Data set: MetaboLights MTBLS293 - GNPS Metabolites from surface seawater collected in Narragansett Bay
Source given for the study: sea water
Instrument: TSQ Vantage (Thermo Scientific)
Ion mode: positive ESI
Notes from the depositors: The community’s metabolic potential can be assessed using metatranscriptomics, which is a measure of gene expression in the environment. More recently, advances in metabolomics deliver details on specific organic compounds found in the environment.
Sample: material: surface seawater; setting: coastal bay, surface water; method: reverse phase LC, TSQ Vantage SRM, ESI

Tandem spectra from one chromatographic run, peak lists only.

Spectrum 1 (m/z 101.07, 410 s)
58.083 2%
72.939 28%
73.998 36%
83.012 100%
84.083 2%

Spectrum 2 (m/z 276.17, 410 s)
120.001 28%
204.904 15%
230.063 30%
231.941 12%
235.076 100%
247.973 14%
255.254 15%
257.976 30%
258.758 49%
266.994 17%

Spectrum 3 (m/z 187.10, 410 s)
87.893 15%
96.946 36%
112.981 10%
114.868 35%
128.830 7%
141.047 8%
142.852 28%
145.830 100%
169.110 44%
169.935 13%

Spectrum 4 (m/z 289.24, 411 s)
144.941 33%
199.986 17%
220.810 15%
242.990 100%
244.994 30%
247.795 15%
261.033 15%
270.961 71%
272.230 31%
280.258 18%

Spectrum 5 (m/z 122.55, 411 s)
76.917 9%
81.028 26%
82.035 23%
88.038 12%
95.996 42%
100.944 100%
103.904 42%
104.958 21%
108.047 24%

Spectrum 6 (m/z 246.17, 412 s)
84.867 75%
112.091 6%
144.156 6%
161.119 5%
187.004 100%
190.059 4%
201.168 19%
204.939 27%
228.015 8%
229.153 50%

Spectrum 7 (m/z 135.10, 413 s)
72.887 80%
91.043 2%
103.094 10%
107.031 7%
116.996 100%
126.024 2%

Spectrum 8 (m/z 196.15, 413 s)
94.960 9%
149.947 16%
151.169 13%
153.946 17%
154.902 79%
161.032 100%
168.071 8%
178.146 25%
178.962 100%
180.853 7%

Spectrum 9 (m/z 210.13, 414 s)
154.037 6%
163.984 3%
166.098 3%
168.949 23%
175.140 5%
183.114 6%
185.000 3%
186.940 4%
192.983 100%
194.147 3%

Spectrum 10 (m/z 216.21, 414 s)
97.975 8%
121.901 8%
170.036 21%
171.140 18%
174.120 15%
174.865 76%
188.013 12%
197.996 26%
198.974 100%
207.086 28%

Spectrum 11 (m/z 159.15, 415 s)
84.978 7%
101.970 4%
106.962 5%
113.913 100%
116.852 13%
117.871 28%
130.943 5%
138.171 11%
140.955 21%
142.015 3%

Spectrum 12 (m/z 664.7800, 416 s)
315.055 12%
360.267 17%
386.421 10%
459.142 14%
499.510 13%
625.968 24%
627.883 13%
635.654 100%
636.304 48%
647.110 54%

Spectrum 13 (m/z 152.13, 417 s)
88.937 3%
89.927 14%
107.109 6%
107.880 17%
110.990 19%
112.043 5%
122.998 4%
125.031 13%
133.907 24%
134.984 100%

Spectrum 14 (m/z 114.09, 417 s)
67.922 6%
71.880 4%
78.887 73%
83.899 6%
95.963 100%
96.977 26%
101.892 3%

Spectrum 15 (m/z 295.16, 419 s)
118.883 6%
135.964 100%
236.103 2%
249.056 18%
250.133 4%
276.986 10%
278.057 41%

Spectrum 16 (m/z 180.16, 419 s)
60.010 19%
89.909 64%
121.852 27%
133.952 39%
134.930 59%
136.906 38%
139.083 40%
160.988 23%
162.056 84%
162.996 100%

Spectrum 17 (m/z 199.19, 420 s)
82.977 5%
84.080 7%
111.019 10%
121.951 6%
129.084 5%
157.033 8%
157.975 100%
163.043 6%
181.106 26%
189.957 11%

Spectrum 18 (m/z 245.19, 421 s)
85.962 100%
132.019 19%
187.037 7%
199.028 62%
200.162 3%
204.046 8%
227.018 29%

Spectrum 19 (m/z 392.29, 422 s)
148.959 100%
150.031 40%
166.917 20%
167.889 17%
261.050 7%
261.804 5%
279.060 22%
279.917 29%
373.933 5%
383.260 3%

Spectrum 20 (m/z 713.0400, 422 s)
213.059 40%
247.128 46%
451.159 44%
595.803 100%
597.315 46%
618.343 54%
669.121 93%
694.280 40%
695.458 71%
703.988 100%

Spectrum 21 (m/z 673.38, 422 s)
509.253 54%
515.373 79%
583.079 41%
584.386 54%
591.458 57%
614.933 51%
620.319 55%
629.241 45%
633.913 36%
664.134 100%

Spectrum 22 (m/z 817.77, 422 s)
426.462 19%
525.423 28%
540.374 100%
614.416 30%
684.243 24%
724.148 49%
772.118 23%
787.237 77%
795.894 66%
799.403 52%

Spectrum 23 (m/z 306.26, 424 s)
144.979 7%
205.088 20%
216.819 11%
245.245 8%
252.931 5%
265.008 5%
269.779 17%
288.230 17%
288.978 100%
300.057 3%

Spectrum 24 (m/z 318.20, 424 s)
159.120 21%
173.215 4%
186.981 100%
201.141 21%
228.904 5%
247.182 5%
258.108 3%
299.951 8%
300.859 21%
310.048 4%

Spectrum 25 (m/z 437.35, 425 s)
323.196 17%
391.019 13%
392.112 100%
394.750 10%
399.955 6%
415.902 6%
419.176 9%
420.868 6%
421.379 7%
427.813 23%

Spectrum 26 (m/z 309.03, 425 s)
221.229 13%
262.848 100%
265.189 16%
267.869 40%
274.323 17%
285.803 13%
291.188 44%
299.979 47%
302.076 24%
302.969 18%

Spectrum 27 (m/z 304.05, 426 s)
185.168 17%
186.221 19%
202.048 15%
226.254 19%
247.251 19%
263.035 100%
280.798 24%
285.049 20%
292.250 14%
296.206 16%

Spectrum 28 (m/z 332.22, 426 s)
173.097 28%
200.963 100%
274.827 3%
291.072 5%
296.065 3%
314.109 9%
314.864 6%
316.820 3%
322.967 8%
323.764 13%

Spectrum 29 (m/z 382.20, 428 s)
173.064 45%
181.972 12%
201.112 100%
253.321 4%
269.174 6%
340.840 5%
364.046 26%
369.922 8%
373.367 6%
373.926 8%

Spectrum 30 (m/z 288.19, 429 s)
129.047 33%
131.908 18%
156.922 100%
171.026 18%
198.834 11%
243.056 8%
270.054 14%
272.170 6%
279.107 4%
279.790 6%

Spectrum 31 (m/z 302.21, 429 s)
132.024 2%
142.965 25%
170.989 100%
184.959 2%
255.990 2%
257.236 3%
284.003 10%

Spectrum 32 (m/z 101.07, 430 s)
57.987 9%
58.894 100%
72.038 7%
72.882 48%
73.976 31%
82.994 69%
84.000 2%
88.890 19%

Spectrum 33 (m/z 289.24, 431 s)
129.005 26%
156.926 51%
158.095 64%
243.095 48%
244.160 17%
244.966 18%
247.742 41%
271.045 100%
272.244 38%
280.203 16%

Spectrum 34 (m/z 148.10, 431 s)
70.000 30%
72.009 48%
101.984 35%
103.961 13%
104.846 34%
107.033 26%
115.966 19%
118.112 31%
120.947 49%
130.002 100%

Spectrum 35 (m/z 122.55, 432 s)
79.010 35%
81.917 6%
90.026 24%
93.102 100%
94.007 60%
106.864 15%

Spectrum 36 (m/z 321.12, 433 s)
149.068 28%
155.872 84%
249.213 17%
261.011 100%
275.032 75%
285.021 52%
299.251 16%
302.936 88%
305.889 51%
311.934 88%

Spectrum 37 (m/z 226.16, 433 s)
144.044 11%
169.067 5%
170.056 6%
181.072 5%
183.044 4%
184.070 5%
184.892 46%
197.772 9%
207.971 15%
209.119 100%

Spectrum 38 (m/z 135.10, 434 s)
72.900 47%
88.880 100%
106.973 3%
116.953 66%
126.064 7%

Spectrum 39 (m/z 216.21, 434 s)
122.980 3%
140.923 6%
143.095 3%
170.222 4%
175.908 4%
181.032 6%
188.120 5%
194.977 5%
198.014 20%
198.968 100%

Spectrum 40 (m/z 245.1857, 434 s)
85.968 100%
86.975 77%
132.063 8%
187.962 6%
200.001 22%
201.100 6%
204.134 13%
204.911 10%
227.963 43%
228.993 36%

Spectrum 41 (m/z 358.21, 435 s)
175.131 11%
201.100 68%
228.995 100%
235.159 7%
244.259 26%
246.145 21%
323.685 8%
340.317 14%
349.257 81%
351.908 7%

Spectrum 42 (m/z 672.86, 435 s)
479.361 20%
491.347 17%
573.432 27%
610.380 100%
627.256 22%
641.781 18%
648.695 17%
654.130 36%
655.287 43%
663.681 94%

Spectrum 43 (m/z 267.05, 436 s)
185.172 28%
210.960 9%
220.955 59%
225.808 30%
229.183 7%
231.165 11%
244.070 8%
247.904 8%
249.086 100%
258.279 24%

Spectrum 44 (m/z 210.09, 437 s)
154.107 5%
167.090 4%
168.834 18%
173.896 3%
181.195 5%
182.082 100%
183.154 8%
192.048 9%
193.089 25%
208.063 3%

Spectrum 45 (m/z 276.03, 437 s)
194.138 12%
197.036 11%
209.057 11%
222.981 12%
231.095 21%
234.921 100%
252.913 11%
257.998 13%
266.137 12%
267.158 32%

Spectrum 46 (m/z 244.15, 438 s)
151.070 5%
155.077 5%
185.194 19%
199.234 100%
202.911 33%
208.880 10%
221.063 10%
225.915 42%
227.119 81%
236.101 7%

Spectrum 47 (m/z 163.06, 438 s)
89.016 2%
90.861 9%
106.958 9%
120.012 4%
120.909 100%
121.841 21%
134.954 4%
138.954 3%
139.936 3%
144.888 5%

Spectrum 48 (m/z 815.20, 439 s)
264.284 36%
547.228 47%
565.621 53%
593.120 37%
628.196 36%
649.516 44%
668.956 100%
744.461 22%
748.015 34%
792.211 28%

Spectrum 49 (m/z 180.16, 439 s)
87.956 62%
89.905 31%
134.013 37%
137.137 34%
137.900 81%
138.967 22%
152.083 82%
158.915 69%
162.163 100%
163.177 70%

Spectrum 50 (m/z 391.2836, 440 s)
148.941 100%
149.846 77%
150.987 31%
167.977 31%
346.919 43%
355.220 54%
375.055 34%
381.324 34%
384.034 67%
384.863 51%

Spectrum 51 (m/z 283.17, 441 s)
88.889 47%
132.917 96%
134.111 5%
176.997 100%
195.004 20%
221.189 14%
239.191 17%
241.872 3%
265.143 19%

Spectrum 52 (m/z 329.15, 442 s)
119.969 75%
136.076 4%
164.987 9%
181.991 49%
237.141 2%
244.191 3%
269.015 2%
283.072 100%
284.097 84%
311.153 6%

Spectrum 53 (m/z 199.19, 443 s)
80.967 6%
82.954 7%
83.933 12%
97.128 6%
98.054 6%
111.007 8%
156.933 6%
157.848 100%
160.965 9%
181.128 25%

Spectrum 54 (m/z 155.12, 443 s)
72.907 88%
94.937 6%
108.968 34%
110.894 6%
112.045 5%
113.062 11%
125.011 14%
126.931 24%
137.000 100%
145.934 7%

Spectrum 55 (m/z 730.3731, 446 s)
427.172 12%
541.169 26%
546.029 17%
593.325 17%
638.383 25%
655.286 71%
695.272 16%
696.188 25%
712.236 21%
713.241 100%

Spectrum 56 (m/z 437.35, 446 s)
261.098 5%
339.001 5%
391.086 21%
392.080 100%
416.398 6%
419.298 17%
420.137 17%
425.355 4%
427.888 11%
428.516 6%

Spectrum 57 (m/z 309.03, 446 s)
227.021 10%
262.991 100%
267.220 17%
267.890 39%
272.904 32%
281.826 10%
290.287 9%
291.088 93%
299.808 18%
300.992 23%

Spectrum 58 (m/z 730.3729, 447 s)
610.658 16%
639.231 25%
656.285 22%
679.362 16%
696.157 45%
697.271 43%
699.554 14%
713.187 44%
714.304 100%
722.049 18%

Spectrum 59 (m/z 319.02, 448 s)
260.971 100%
273.260 15%
275.089 20%
278.008 25%
296.261 17%
301.069 41%
304.198 22%
310.083 60%
310.956 30%
312.955 28%

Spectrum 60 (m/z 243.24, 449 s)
123.024 5%
151.013 15%
168.967 5%
196.884 2%
198.103 100%
200.904 3%
207.201 4%
225.032 30%
226.220 3%
231.077 2%

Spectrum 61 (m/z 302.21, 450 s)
143.138 20%
158.967 4%
171.001 100%
205.040 14%
217.088 3%
244.191 3%
260.868 6%
267.168 4%
284.152 9%
285.141 4%

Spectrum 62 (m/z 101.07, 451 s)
55.025 11%
55.938 9%
57.966 2%
58.917 67%
79.986 9%
82.911 100%

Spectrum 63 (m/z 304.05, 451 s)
146.130 26%
204.868 16%
206.093 30%
241.084 22%
258.134 17%
262.863 100%
268.050 29%
286.050 65%
287.229 27%
298.245 21%

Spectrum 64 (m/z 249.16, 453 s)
138.899 7%
193.112 10%
206.929 100%
207.954 12%
217.097 10%
225.007 7%
228.010 7%
230.950 23%
232.069 15%
234.107 7%

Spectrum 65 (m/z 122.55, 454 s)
68.917 20%
80.000 14%
82.062 100%
84.885 28%
90.083 14%
94.119 89%
94.973 45%
105.088 81%
112.905 85%

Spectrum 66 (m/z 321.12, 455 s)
143.084 76%
148.970 13%
156.074 55%
171.097 100%
239.196 12%
261.058 31%
280.026 16%
285.031 40%
302.233 12%
303.100 47%

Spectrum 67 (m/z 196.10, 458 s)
89.047 4%
97.035 4%
114.022 4%
118.918 4%
153.938 13%
154.861 66%
161.095 23%
174.924 4%
178.021 29%
179.072 100%

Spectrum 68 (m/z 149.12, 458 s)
72.996 100%
80.984 12%
90.930 19%
93.090 18%
103.025 20%
120.972 65%
127.984 54%
131.089 74%
132.955 21%
137.109 73%

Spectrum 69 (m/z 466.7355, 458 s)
285.119 71%
296.049 49%
344.695 55%
361.132 46%
419.960 48%
443.940 65%
448.075 100%
449.117 73%
456.684 58%
458.158 84%

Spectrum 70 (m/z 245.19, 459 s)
85.988 100%
132.012 14%
199.082 25%
227.036 16%

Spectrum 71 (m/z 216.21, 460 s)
133.904 11%
156.040 14%
169.975 12%
171.159 21%
174.797 100%
181.038 21%
186.161 6%
188.176 14%
198.000 61%
198.948 50%

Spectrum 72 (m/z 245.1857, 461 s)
85.945 100%
86.923 60%
132.084 13%
133.034 10%
193.020 3%
200.091 44%
205.052 8%
228.098 45%
229.043 18%
235.102 4%

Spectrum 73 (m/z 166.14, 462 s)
103.966 14%
109.143 7%
120.027 14%
124.043 20%
124.965 44%
125.952 7%
138.089 22%
148.043 25%
149.049 100%
157.079 13%

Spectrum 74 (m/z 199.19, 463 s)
82.954 8%
96.016 7%
97.916 10%
110.961 14%
154.058 6%
157.967 100%
160.883 6%
163.105 7%
181.053 41%
190.021 21%

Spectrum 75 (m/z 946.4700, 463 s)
321.923 16%
500.210 15%
545.460 15%
649.837 11%
709.590 100%
745.185 11%
864.487 11%
881.369 46%
886.419 17%
928.440 16%

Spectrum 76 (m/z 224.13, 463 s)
120.912 18%
164.906 59%
177.071 14%
177.960 82%
179.069 16%
182.919 100%
196.232 9%
206.041 33%
207.110 43%
208.069 8%

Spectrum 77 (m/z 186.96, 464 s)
88.011 27%
124.859 30%
129.896 13%
131.096 20%
142.892 34%
145.842 100%
154.830 8%
163.992 11%
168.979 31%
170.044 8%

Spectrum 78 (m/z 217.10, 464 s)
144.003 100%
171.023 16%
173.063 14%
187.980 3%
198.994 2%
207.965 4%

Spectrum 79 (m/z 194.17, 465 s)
57.889 5%
134.969 25%
137.868 5%
148.927 6%
151.933 10%
152.904 100%
166.052 6%
176.099 4%
176.922 4%
178.952 5%

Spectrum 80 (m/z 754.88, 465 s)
438.379 35%
551.295 30%
558.635 34%
625.840 100%
628.001 25%
647.998 32%
695.889 32%
700.403 26%
713.885 43%
737.411 60%

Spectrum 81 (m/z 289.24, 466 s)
200.089 43%
216.882 24%
243.031 16%
246.124 17%
248.072 19%
270.980 100%
272.166 43%
273.798 29%
275.211 47%
280.709 32%

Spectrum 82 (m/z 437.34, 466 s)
263.022 7%
272.140 8%
281.054 5%
383.161 4%
391.041 23%
391.928 100%
419.002 7%
419.802 5%
427.907 11%
428.726 7%

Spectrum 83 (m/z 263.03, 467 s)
116.030 4%
216.945 100%
221.026 3%
244.988 12%

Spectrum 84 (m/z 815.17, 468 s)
466.181 10%
640.319 14%
650.588 11%
655.487 25%
685.937 14%
733.425 22%
762.112 15%
782.569 15%
805.302 17%
815.174 100%

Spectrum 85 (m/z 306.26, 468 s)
144.959 10%
216.148 3%
217.210 4%
252.970 4%
261.235 4%
271.154 2%
287.813 6%
289.020 100%

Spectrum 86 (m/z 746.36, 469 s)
318.184 100%
576.761 78%
591.876 44%
615.268 53%
629.364 62%
656.755 40%
657.305 52%
683.985 63%
693.284 39%
702.979 71%

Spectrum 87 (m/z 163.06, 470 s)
90.876 10%
106.875 4%
119.887 3%
120.849 100%
121.849 11%
135.080 3%
138.905 6%
139.962 3%
142.143 3%
145.029 6%

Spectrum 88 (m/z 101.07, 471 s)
58.968 73%
73.020 30%
73.960 4%
82.904 100%
84.043 26%

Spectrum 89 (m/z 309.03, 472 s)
187.000 8%
210.215 9%
262.950 57%
267.910 64%
273.127 9%
285.899 15%
290.308 18%
291.130 100%
291.903 12%
297.180 31%

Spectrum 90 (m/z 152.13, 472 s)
89.934 18%
107.068 15%
107.935 69%
110.068 25%
111.074 51%
123.956 23%
125.010 23%
133.907 78%
134.931 87%
140.174 100%

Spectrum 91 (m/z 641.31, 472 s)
471.534 22%
514.701 19%
548.729 23%
581.841 22%
587.900 28%
605.454 28%
618.648 44%
621.411 36%
623.137 100%
633.286 24%

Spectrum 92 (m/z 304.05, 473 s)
159.039 17%
251.032 15%
262.885 46%
285.168 18%
286.174 23%
287.114 100%
289.890 18%
295.307 15%
298.140 17%
298.686 29%

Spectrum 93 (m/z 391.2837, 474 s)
149.055 41%
149.999 39%
151.058 21%
231.287 15%
262.001 30%
281.169 18%
339.879 15%
347.286 23%
375.062 100%
384.385 15%

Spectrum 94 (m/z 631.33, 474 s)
487.986 35%
513.868 34%
521.733 25%
530.143 30%
531.774 29%
586.518 25%
600.907 33%
612.973 100%
621.752 91%
622.597 40%

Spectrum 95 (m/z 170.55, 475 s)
71.893 19%
88.962 100%
112.073 3%
126.067 2%
128.869 3%
137.980 2%
150.080 5%
152.039 8%
153.047 6%
161.832 3%

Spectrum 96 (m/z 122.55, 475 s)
67.036 31%
78.927 88%
80.032 9%
80.947 8%
89.013 24%
94.035 15%
102.045 37%
103.852 21%
104.943 100%
106.135 13%

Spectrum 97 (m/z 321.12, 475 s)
149.106 52%
156.068 72%
261.128 76%
272.123 26%
274.970 34%
285.108 44%
303.094 100%
312.181 36%
312.765 25%
315.222 72%

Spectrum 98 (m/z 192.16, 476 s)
115.915 4%
118.920 51%
131.073 4%
148.900 21%
149.979 31%
150.870 100%
164.024 5%
169.072 11%
173.823 5%
175.006 6%

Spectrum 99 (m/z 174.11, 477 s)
108.934 3%
117.894 2%
127.959 3%
132.023 8%
132.892 9%
139.004 2%
141.064 2%
155.997 100%
157.040 5%
164.967 4%

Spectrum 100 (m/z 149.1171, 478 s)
72.917 100%
116.946 68%
130.968 63%

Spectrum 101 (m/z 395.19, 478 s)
277.234 18%
301.250 23%
321.200 19%
321.873 33%
323.115 22%
358.689 17%
372.338 30%
377.024 100%
386.214 37%
388.893 48%

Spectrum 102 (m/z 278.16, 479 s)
200.990 55%
224.996 27%
231.923 8%
235.850 100%
236.858 8%
241.926 28%
243.007 55%
260.160 33%
260.911 65%
271.747 12%

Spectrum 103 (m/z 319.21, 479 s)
170.974 100%
182.914 5%
227.216 9%
244.988 5%
270.269 9%
277.903 16%
283.740 6%
301.058 20%
310.271 9%
310.889 7%

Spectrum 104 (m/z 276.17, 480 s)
129.009 10%
182.957 29%
212.901 13%
217.134 14%
223.016 11%
234.749 100%
241.133 37%
258.033 37%
258.913 44%
266.717 16%

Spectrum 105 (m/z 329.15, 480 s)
119.004 8%
120.008 3%
136.021 100%
166.005 14%
206.222 10%
283.089 12%
284.062 3%
293.066 4%
311.049 23%
312.080 57%

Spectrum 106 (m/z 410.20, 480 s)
182.102 8%
201.006 17%
213.134 24%
229.029 40%
262.106 8%
375.028 100%
392.060 66%
392.804 37%
400.660 9%
401.835 11%

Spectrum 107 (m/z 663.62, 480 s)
423.089 29%
471.144 26%
591.158 44%
627.172 100%
632.531 34%
641.036 75%
645.289 51%
645.952 56%
652.544 51%
655.423 46%

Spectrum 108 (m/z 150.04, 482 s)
72.995 13%
73.942 26%
87.903 3%
104.964 3%
105.865 100%
107.865 3%
117.916 10%
122.019 8%
123.009 16%
132.047 34%

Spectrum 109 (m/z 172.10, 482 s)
71.893 14%
88.938 100%
89.906 39%
123.936 14%
125.894 95%
129.977 9%
130.854 11%
150.899 10%
154.114 26%
155.089 10%

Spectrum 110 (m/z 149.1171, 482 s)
72.945 14%
74.068 5%
75.023 7%
88.861 71%
106.968 12%
109.001 9%
111.031 5%
119.017 13%
123.078 14%
132.960 100%

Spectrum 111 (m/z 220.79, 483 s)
149.007 19%
161.010 20%
165.073 14%
175.021 19%
178.165 8%
178.934 36%
196.938 7%
202.001 22%
203.048 100%
203.908 13%

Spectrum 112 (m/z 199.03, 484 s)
80.914 51%
82.935 100%
92.963 47%
94.951 54%
96.955 100%
107.064 48%
110.997 42%
121.006 58%
157.903 88%
181.057 38%

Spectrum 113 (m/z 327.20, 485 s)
130.987 2%
133.009 100%
177.008 43%
221.047 30%
232.866 3%
239.164 24%
264.825 5%
270.007 3%
283.096 19%
309.091 14%

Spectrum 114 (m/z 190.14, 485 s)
145.006 8%
147.049 2%
154.005 3%
159.882 8%
162.122 13%
168.982 4%
171.999 100%
172.912 13%
180.167 3%
180.984 18%

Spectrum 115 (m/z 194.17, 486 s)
57.916 7%
99.904 5%
134.935 19%
148.991 16%
151.839 9%
152.901 100%
166.028 6%
170.814 2%
176.116 5%
177.004 7%

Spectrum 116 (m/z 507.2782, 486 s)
283.301 3%
399.096 4%
417.369 6%
435.090 8%
441.823 2%
453.277 19%
470.658 2%
471.165 62%
489.170 100%
498.792 3%

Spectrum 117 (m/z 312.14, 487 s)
126.050 3%
175.115 4%
193.027 4%
203.105 7%
221.091 4%
230.090 3%
248.081 22%
266.116 100%
276.092 4%
294.132 21%

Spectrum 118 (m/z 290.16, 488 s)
124.940 36%
186.941 11%
203.949 26%
208.119 12%
237.087 10%
243.877 16%
248.030 12%
255.113 48%
271.844 49%
272.836 100%
